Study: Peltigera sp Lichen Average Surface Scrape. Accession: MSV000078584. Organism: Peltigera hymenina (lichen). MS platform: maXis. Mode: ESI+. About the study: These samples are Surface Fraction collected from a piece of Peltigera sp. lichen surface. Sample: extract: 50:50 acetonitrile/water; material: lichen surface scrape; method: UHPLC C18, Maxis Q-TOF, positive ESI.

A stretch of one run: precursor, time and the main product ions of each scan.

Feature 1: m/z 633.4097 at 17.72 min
173.074,116 197.068,46 235.080,63 259.098,47 270.122,58 283.201,47 380.192,47 399.375,48 401.132,227 402.138,95 430.903,52 593.320,999 594.330,285 595.331,128 611.329,52 613.565,58 631.486,72 633.419,628

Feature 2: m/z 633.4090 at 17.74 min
184.890,67 199.121,66 209.080,76 210.142,70 223.106,76 272.018,72 323.240,66 401.133,367 403.273,75 491.506,68 552.543,66 593.321,999 594.324,462 594.443,66 595.318,71 611.332,74 630.489,90 633.415,595

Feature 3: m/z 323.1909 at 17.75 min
51.017,64 151.151,70 156.094,70 167.068,54 202.143,59 215.887,73 226.116,66 234.122,72 236.807,63 243.308,63 267.126,60 285.276,86 289.292,62 294.272,57 321.126,223 321.172,56 321.235,62 323.194,999

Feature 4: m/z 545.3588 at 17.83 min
173.023,86 198.135,125 294.154,93 355.121,90 427.375,97 439.261,105 449.380,84 477.128,86 487.782,111 495.439,90 501.304,101 507.371,90 522.790,95 525.377,113 530.331,88 542.389,90 543.119,127 545.366,999

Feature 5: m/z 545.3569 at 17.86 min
90.867,65 129.984,78 139.145,63 151.065,66 177.127,59 185.139,81 299.185,58 361.310,58 394.211,62 418.214,76 461.248,62 491.415,62 501.283,87 503.295,63 507.377,128 542.333,58 543.258,78 545.361,999

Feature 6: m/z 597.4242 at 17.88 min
121.095,65 143.093,71 149.056,75 173.080,60 223.073,61 253.165,76 265.963,62 267.104,61 399.163,61 426.686,72 435.352,62 452.345,80 461.249,71 562.342,67 579.471,61 594.438,73 595.485,106 597.429,999

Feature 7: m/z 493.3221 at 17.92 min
173.082,70 200.898,28 201.932,33 214.087,29 256.141,26 280.221,29 319.146,32 370.238,29 370.740,36 378.998,29 445.074,26 448.861,28 489.977,43 491.264,33 491.309,51 491.345,29 491.381,45 493.329,999

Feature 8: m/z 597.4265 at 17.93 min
100.109,33 152.119,35 173.077,32 211.157,31 220.885,31 233.116,36 271.006,33 277.167,35 321.072,33 338.181,31 407.157,33 408.149,37 420.391,33 450.017,42 515.312,33 594.316,42 595.350,64 597.432,999

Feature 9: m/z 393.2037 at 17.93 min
115.059,74 119.086,78 129.124,57 145.100,56 156.936,60 165.163,75 187.152,56 207.083,67 223.210,81 234.193,61 249.161,66 269.060,71 317.282,56 330.339,59 354.725,66 375.307,57 391.249,57 393.209,999

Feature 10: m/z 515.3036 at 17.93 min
105.070,384 161.136,401 173.077,999 250.177,367 263.170,410 290.285,376 326.955,453 367.932,393 418.317,384 453.354,393 455.308,384 468.054,427 471.319,939 472.356,444 512.335,435 513.240,495 513.350,521 513.425,401

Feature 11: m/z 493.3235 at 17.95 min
213.130,16 268.140,18 349.269,16 373.377,18 393.995,16 409.288,16 416.730,16 419.151,17 419.371,19 455.318,31 456.319,20 467.352,16 475.409,17 477.423,25 477.453,17 490.806,17 491.391,18 493.328,999

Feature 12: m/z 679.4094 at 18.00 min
132.823,41 154.136,42 173.088,53 184.074,46 245.177,59 295.107,49 309.215,43 320.231,43 321.329,45 325.287,53 349.172,45 401.228,58 494.313,48 619.257,70 663.446,62 676.389,67 677.449,165 679.419,999

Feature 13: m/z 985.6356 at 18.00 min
149.095,62 318.108,62 405.171,60 413.300,59 459.204,60 472.288,62 472.344,62 493.329,117 495.331,95 496.346,87 515.309,999 516.317,249 517.315,100 519.336,62 553.251,104 861.686,83 981.663,83 983.558,61

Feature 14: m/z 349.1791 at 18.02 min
104.087,12 182.855,11 198.131,16 200.929,15 203.189,11 244.804,13 263.263,13 294.123,10 294.208,11 305.185,11 317.277,11 324.143,11 329.359,11 342.267,10 347.093,12 347.139,17 347.294,11 349.183,999

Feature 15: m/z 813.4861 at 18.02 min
100.131,45 135.111,44 184.070,63 217.118,44 295.191,47 313.119,43 351.094,47 389.300,45 413.381,46 431.147,43 489.272,62 537.295,52 550.404,44 633.432,67 651.442,81 652.443,55 811.514,51 813.493,999

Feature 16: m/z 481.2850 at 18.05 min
125.110,49 205.032,51 225.143,60 257.233,59 321.319,55 355.225,154 356.224,75 356.263,51 410.815,52 441.298,63 461.427,177 462.425,77 479.264,58 479.293,67 479.346,311 479.436,399 479.512,49 481.291,999

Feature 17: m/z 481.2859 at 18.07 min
225.142,39 265.139,20 312.703,20 321.324,52 355.224,60 356.226,29 421.354,35 422.346,19 423.378,22 461.428,58 462.431,61 463.432,27 478.381,27 479.228,24 479.273,29 479.346,135 479.439,271 481.290,999

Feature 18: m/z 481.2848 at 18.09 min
152.062,88 181.050,84 214.168,99 222.954,99 303.233,86 321.327,232 355.218,202 356.227,140 359.202,151 421.360,95 422.354,138 444.375,92 461.420,413 462.426,159 479.269,194 479.342,211 479.433,557 481.290,999

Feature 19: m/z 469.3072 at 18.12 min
133.099,50 165.131,57 168.031,47 179.106,84 191.178,54 265.953,49 299.939,54 330.258,54 410.285,59 417.322,85 425.335,64 435.312,99 436.325,61 450.353,54 453.340,87 467.299,138 467.791,179 469.310,999

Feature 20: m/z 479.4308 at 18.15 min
125.106,325 133.096,325 168.065,325 217.100,301 225.140,722 226.948,319 321.328,409 355.220,602 381.259,295 412.983,283 421.356,511 422.337,313 436.346,403 437.372,295 461.420,999 462.434,758 476.248,325 477.333,607

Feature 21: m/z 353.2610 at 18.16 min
122.968,50 167.140,59 169.141,47 179.077,44 192.076,52 229.101,46 273.100,56 281.906,51 282.688,54 288.193,42 289.055,65 301.348,47 310.318,44 348.953,46 350.181,77 351.186,226 351.258,53 353.265,999

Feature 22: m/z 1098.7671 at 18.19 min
216.913,56 237.210,57 314.280,55 325.223,90 326.211,60 341.157,55 344.248,60 373.174,62 380.302,64 436.339,999 437.344,442 438.350,75 482.299,60 684.665,62 685.434,404 686.438,171 787.901,65 1098.768,165

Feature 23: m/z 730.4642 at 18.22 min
53.916,111 63.065,122 153.098,118 217.105,104 303.226,291 311.245,120 326.218,115 397.230,129 429.285,104 453.151,104 453.334,181 454.340,108 532.239,122 644.275,122 685.436,999 686.439,759 687.440,434 712.533,160

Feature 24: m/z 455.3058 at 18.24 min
107.085,167 111.116,90 127.113,92 135.115,90 137.131,94 151.144,161 177.163,234 229.198,114 231.142,110 298.260,98 305.137,98 324.207,90 405.362,216 439.361,161 440.349,94 453.326,399 453.409,153 455.309,999

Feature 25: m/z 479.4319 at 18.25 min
99.063,97 135.087,93 141.129,105 155.099,95 179.872,108 217.099,125 225.140,218 319.263,110 321.325,378 322.329,95 355.211,95 441.323,99 461.429,317 462.428,218 477.302,198 477.347,158 477.419,282 479.438,999

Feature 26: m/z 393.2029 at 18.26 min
145.989,42 151.063,46 156.090,44 157.124,45 163.077,41 170.108,42 183.001,41 241.205,41 243.168,52 285.254,45 316.091,43 325.209,260 326.211,44 334.855,41 350.225,74 351.209,46 379.314,42 393.208,999

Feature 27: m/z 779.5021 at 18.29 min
147.037,118 184.074,300 248.800,76 393.225,78 433.974,82 475.385,81 497.282,101 519.297,78 553.575,76 589.461,75 619.327,79 685.422,100 758.585,103 775.531,168 776.534,125 777.422,112 777.602,82 779.512,999

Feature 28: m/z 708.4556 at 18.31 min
158.960,115 211.156,65 215.146,69 217.107,69 393.953,80 398.393,66 413.224,65 427.269,84 497.390,63 582.856,65 619.432,63 625.873,82 704.946,66 705.422,115 705.980,132 706.226,67 706.501,157 708.463,999

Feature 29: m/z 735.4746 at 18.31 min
144.930,700 147.987,484 260.141,484 261.127,484 265.146,505 309.201,473 339.050,494 397.663,700 439.157,546 474.378,927 475.371,865 475.404,834 480.383,505 492.295,473 628.525,515 731.412,546 732.553,999 733.504,618

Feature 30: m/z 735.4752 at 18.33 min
217.194,54 226.953,73 236.145,72 251.115,53 271.290,72 275.206,53 294.901,54 333.123,51 346.103,54 405.224,94 440.239,53 474.379,135 498.371,86 504.918,52 516.885,60 731.984,82 732.502,62 735.485,999

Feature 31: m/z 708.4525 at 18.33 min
115.085,80 209.133,82 221.107,87 255.140,84 265.986,132 282.146,80 308.036,91 333.203,85 367.130,87 380.320,84 386.384,103 438.651,82 671.034,89 691.675,93 704.501,121 705.984,84 706.496,262 708.457,999

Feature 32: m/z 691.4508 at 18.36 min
55.989,88 115.091,122 122.091,88 226.957,86 358.038,92 377.077,94 388.946,90 407.151,117 417.339,113 439.134,84 501.226,88 524.346,90 538.057,90 674.657,92 687.443,145 687.962,143 688.923,105 691.456,999

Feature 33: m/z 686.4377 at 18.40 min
217.103,66 226.952,59 283.261,41 437.260,38 438.192,38 455.989,38 503.342,38 551.366,44 559.260,46 590.708,38 650.894,38 679.952,38 683.414,51 683.696,42 683.990,62 684.451,112 684.613,38 686.445,999

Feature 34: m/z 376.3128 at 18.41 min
157.111,54 169.104,43 173.022,39 174.936,41 222.954,39 238.083,43 246.166,46 255.255,41 274.051,58 299.083,43 313.228,70 315.256,37 317.278,39 330.798,49 337.811,38 376.318,999

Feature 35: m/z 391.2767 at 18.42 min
125.127,316 135.136,338 147.112,353 213.150,382 220.114,353 223.115,345 239.179,624 262.876,389 265.967,301 271.241,330 306.107,316 309.252,375 319.206,360 356.372,338 358.054,345 370.950,375 389.186,338 391.277,999

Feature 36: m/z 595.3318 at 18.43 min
135.002,36 163.110,31 173.078,41 174.081,30 178.064,29 303.224,28 310.311,46 339.045,32 403.150,95 472.118,33 523.986,30 530.288,33 542.624,32 562.347,31 591.298,32 592.310,101 593.316,100 595.340,999

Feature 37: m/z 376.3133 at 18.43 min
111.112,36 133.087,37 148.122,34 158.962,42 187.037,35 199.147,37 230.087,42 236.807,35 243.845,40 262.911,35 279.212,35 305.220,40 311.831,43 315.133,50 317.263,33 337.131,36 374.313,32 376.317,999

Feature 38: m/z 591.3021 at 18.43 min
139.119,139 173.076,507 212.103,176 229.116,148 230.147,148 236.143,142 301.107,350 302.108,152 339.123,223 357.249,142 399.121,152 403.147,715 493.350,173 502.234,192 536.221,158 589.396,770 589.470,179 591.307,999

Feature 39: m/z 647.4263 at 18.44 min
184.074,79 205.072,70 227.093,73 243.212,90 251.250,85 277.237,76 309.214,106 375.908,73 469.915,70 490.463,90 508.469,90 509.483,71 510.459,84 573.393,75 632.489,71 645.484,87 645.611,90 647.432,999

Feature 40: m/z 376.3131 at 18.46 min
139.046,67 145.948,59 158.955,65 284.041,64 287.875,60 306.170,64 333.217,56 369.433,78 376.317,999

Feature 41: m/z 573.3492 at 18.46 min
86.079,83 107.085,78 145.091,81 159.078,162 183.112,109 239.108,193 252.119,87 265.119,105 317.149,114 363.155,83 364.170,93 380.696,80 381.166,179 383.164,90 570.333,111 570.404,105 571.322,91 573.356,999

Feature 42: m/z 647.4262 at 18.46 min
155.099,54 173.074,98 217.106,113 226.954,62 296.222,54 361.950,57 458.376,66 479.363,60 490.470,54 520.692,62 577.886,65 601.439,67 634.420,73 644.459,100 645.451,64 645.542,59 645.598,72 647.430,999

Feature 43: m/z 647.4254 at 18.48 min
106.949,49 184.206,47 203.056,43 250.251,44 261.078,49 447.887,49 465.968,47 486.028,49 508.465,44 544.866,48 547.992,53 560.847,43 581.366,47 638.548,43 644.484,63 645.378,43 645.488,62 647.433,999

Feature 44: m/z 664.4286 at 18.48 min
118.869,57 158.955,51 217.101,91 308.949,54 323.820,58 389.850,50 413.211,54 465.263,51 495.258,77 522.439,59 551.326,99 590.781,56 617.307,54 618.326,74 623.308,140 661.464,80 662.465,117 664.438,999

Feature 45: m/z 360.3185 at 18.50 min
89.114,34 109.863,32 137.131,42 158.962,129 175.018,33 184.888,54 199.105,30 221.904,33 226.953,80 227.087,39 231.857,33 290.804,40 291.154,37 324.018,50 333.317,35 358.322,32 360.323,999

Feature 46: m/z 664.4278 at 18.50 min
113.059,42 229.029,36 325.235,33 325.268,51 361.872,34 481.376,32 507.333,33 551.336,42 552.358,35 596.373,39 628.405,37 628.919,46 646.602,37 661.370,46 661.433,41 662.371,34 662.468,90 664.436,999

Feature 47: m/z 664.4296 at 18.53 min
81.996,49 131.165,55 151.000,51 218.102,52 259.784,47 325.215,89 328.144,55 461.186,60 495.268,136 496.276,46 506.315,52 538.257,48 551.327,111 643.331,53 661.448,62 661.958,85 662.475,70 664.435,999

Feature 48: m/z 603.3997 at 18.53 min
173.076,234 184.888,54 226.949,54 235.144,58 287.089,55 313.958,54 329.848,52 349.195,49 470.939,54 521.259,52 534.297,50 557.378,59 600.382,58 601.310,51 601.347,60 601.422,71 601.476,77 603.406,999

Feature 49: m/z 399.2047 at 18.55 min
147.126,90 159.116,100 175.073,80 197.102,80 211.139,96 239.147,82 251.239,127 265.957,88 300.103,90 305.318,80 321.307,103 338.343,144 338.379,78 373.347,82 375.083,84 383.309,100 397.312,82 399.207,999

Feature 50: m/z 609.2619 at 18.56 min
173.080,999 179.078,377 376.256,370 455.312,450 460.250,463 505.255,377 515.254,476 521.252,523 531.215,615 532.254,423 550.261,443 559.230,939 587.337,357 591.266,602 592.261,648 606.369,741 607.269,351 607.381,384

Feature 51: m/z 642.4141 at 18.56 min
175.120,89 213.075,104 217.104,167 226.948,78 302.140,197 305.246,136 361.270,88 387.210,88 469.933,97 582.802,81 597.355,89 598.357,161 617.530,83 639.375,104 639.412,221 639.918,164 640.447,175 642.421,999

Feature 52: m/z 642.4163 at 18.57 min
125.125,90 261.131,107 265.955,177 301.104,102 302.146,131 361.334,127 365.212,96 419.279,90 435.374,90 449.191,90 479.784,100 503.285,109 516.353,88 621.460,92 623.000,92 639.969,153 640.437,169 642.426,999

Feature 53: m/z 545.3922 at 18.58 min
136.112,537 205.073,494 237.066,473 243.944,473 261.179,483 315.275,473 317.293,473 345.897,526 366.213,451 372.145,462 481.256,494 503.275,999 504.286,526 504.983,505 541.292,462 541.829,462 543.316,623 543.415,505

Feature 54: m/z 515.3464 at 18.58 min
149.183,675 173.078,553 203.162,675 217.113,540 226.953,999 242.072,553 243.946,607 273.127,540 283.265,729 341.201,580 354.827,553 388.332,648 389.246,580 453.351,594 457.374,648 466.558,594 511.813,661 513.281,769

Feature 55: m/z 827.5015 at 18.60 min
195.026,72 199.072,72 217.107,69 233.101,68 252.130,72 395.289,68 399.216,80 491.350,81 647.441,91 665.459,144 666.462,111 823.505,95 823.544,104 824.539,75 824.587,108 824.738,73 825.476,112 827.512,999

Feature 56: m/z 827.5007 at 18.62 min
360.322,419 362.923,370 406.346,381 440.993,333 445.174,435 449.139,354 491.304,440 495.340,424 513.137,349 593.320,381 647.453,548 665.466,999 666.460,462 823.557,510 824.541,365 825.232,392 825.428,403 825.534,397

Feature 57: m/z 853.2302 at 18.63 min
189.134,959 226.947,657 268.952,657 355.216,578 380.355,631 412.200,618 437.345,999 439.344,881 441.307,802 447.900,657 455.312,605 499.291,644 516.433,591 569.331,657 578.840,670 769.465,670 849.484,644 849.625,578

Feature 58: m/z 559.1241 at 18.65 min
134.055,23 163.006,29 173.059,30 173.077,25 226.952,41 321.343,24 335.190,23 371.104,35 400.764,25 471.345,23 511.416,26 513.388,25 515.298,29 535.577,23 556.491,31 557.333,42 557.405,40 559.131,999

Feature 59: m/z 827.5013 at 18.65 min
184.077,92 282.090,88 295.223,85 346.205,99 398.305,101 407.241,92 633.273,133 635.650,92 642.429,104 642.493,90 648.449,121 665.459,144 665.519,97 666.452,148 823.526,157 823.548,166 824.550,182 827.514,999

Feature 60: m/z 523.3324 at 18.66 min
94.878,34 142.939,32 151.034,32 214.084,32 223.856,28 226.939,28 261.130,29 320.865,32 337.277,48 418.036,29 423.285,44 455.310,62 518.176,29 518.439,32 521.213,40 521.377,61 521.416,69 523.339,999

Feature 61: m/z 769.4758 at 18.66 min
97.027,69 139.145,65 158.963,68 187.146,60 214.134,60 226.954,101 334.960,72 430.909,73 491.258,284 519.281,151 523.326,76 566.899,87 621.439,63 700.613,64 765.485,80 766.569,65 767.534,92 769.485,999

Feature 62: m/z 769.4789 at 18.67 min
226.949,123 300.979,53 319.163,64 328.284,52 335.253,59 365.246,55 430.907,78 434.924,52 451.333,55 491.259,242 519.290,166 594.333,54 720.616,63 765.524,54 766.503,64 767.392,66 767.438,52 769.489,999

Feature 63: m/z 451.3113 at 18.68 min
149.059,68 181.083,61 187.154,61 189.117,72 263.170,70 272.699,71 324.249,70 341.145,61 374.875,80 382.209,68 383.019,65 413.173,77 434.295,68 448.287,133 449.203,74 449.259,62 449.304,61 451.318,999

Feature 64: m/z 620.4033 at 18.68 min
109.030,67 156.999,43 173.078,42 211.098,43 319.320,41 330.281,41 343.214,42 417.267,45 502.962,52 523.335,102 524.330,59 601.468,44 617.443,63 617.488,83 617.570,82 617.937,43 618.434,48 620.410,999

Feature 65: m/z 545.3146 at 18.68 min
146.112,48 169.097,34 175.010,34 177.091,34 217.104,38 403.139,37 431.341,40 441.357,42 474.679,34 481.489,34 485.295,37 501.334,51 503.275,54 533.364,40 542.135,36 543.387,50 543.485,37 545.322,999

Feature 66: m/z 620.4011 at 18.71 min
123.123,245 173.082,457 217.097,271 311.146,224 311.302,237 381.867,250 515.393,296 523.334,999 524.347,592 525.368,224 611.698,245 617.427,508 617.488,533 617.575,372 617.941,258 618.358,326 618.464,229 618.529,288

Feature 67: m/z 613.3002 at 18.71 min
116.073,96 163.150,104 173.075,194 217.101,129 222.103,100 247.248,104 259.223,104 444.293,100 481.262,100 545.320,999 546.328,527 547.332,157 577.902,129 610.492,147 611.321,135 611.471,143 611.500,139 611.519,114

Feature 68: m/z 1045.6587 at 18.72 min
523.338,172 524.340,77 545.319,999 546.323,400 547.320,79 1045.670,152

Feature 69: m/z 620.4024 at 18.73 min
133.119,61 175.078,53 203.130,56 319.216,76 337.281,60 363.171,52 523.342,150 524.330,111 525.359,89 581.423,52 608.718,55 617.411,71 617.459,87 617.929,54 618.419,80 618.462,61 618.516,59 620.407,999

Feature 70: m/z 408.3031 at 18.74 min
178.118,213 206.156,55 220.168,114 221.125,58 221.174,493 222.180,117 236.162,361 250.176,999 266.170,331 266.213,82 267.179,65 278.207,68 294.165,62 311.239,78 362.300,143 363.300,124 391.352,59 406.293,121

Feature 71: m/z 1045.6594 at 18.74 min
129.982,47 158.970,42 168.073,42 282.280,42 365.215,49 381.190,42 447.299,51 481.476,53 523.340,160 541.372,45 545.321,999 546.321,319 547.331,79 549.372,51 657.859,44 659.243,43 946.279,55 1045.663,107

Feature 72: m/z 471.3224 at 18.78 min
95.080,76 124.079,76 205.200,65 209.168,65 226.950,63 322.929,70 341.203,66 351.004,65 373.154,73 383.264,63 391.289,60 427.262,85 429.256,63 468.322,73 469.113,78 469.272,85 469.315,128 471.327,999

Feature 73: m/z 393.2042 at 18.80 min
91.128,33 149.023,91 169.053,31 199.096,31 201.166,38 226.946,55 235.196,31 255.981,31 317.278,35 354.965,28 364.683,31 373.312,30 373.454,31 385.739,29 391.229,29 391.301,102 391.343,37 393.210,999

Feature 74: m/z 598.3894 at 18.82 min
215.134,30 228.195,47 403.150,98 403.938,34 404.151,47 405.168,54 455.340,34 535.255,64 590.392,30 594.267,55 595.279,124 595.344,117 595.420,30 595.909,54 596.288,55 596.353,73 596.410,64 598.397,999
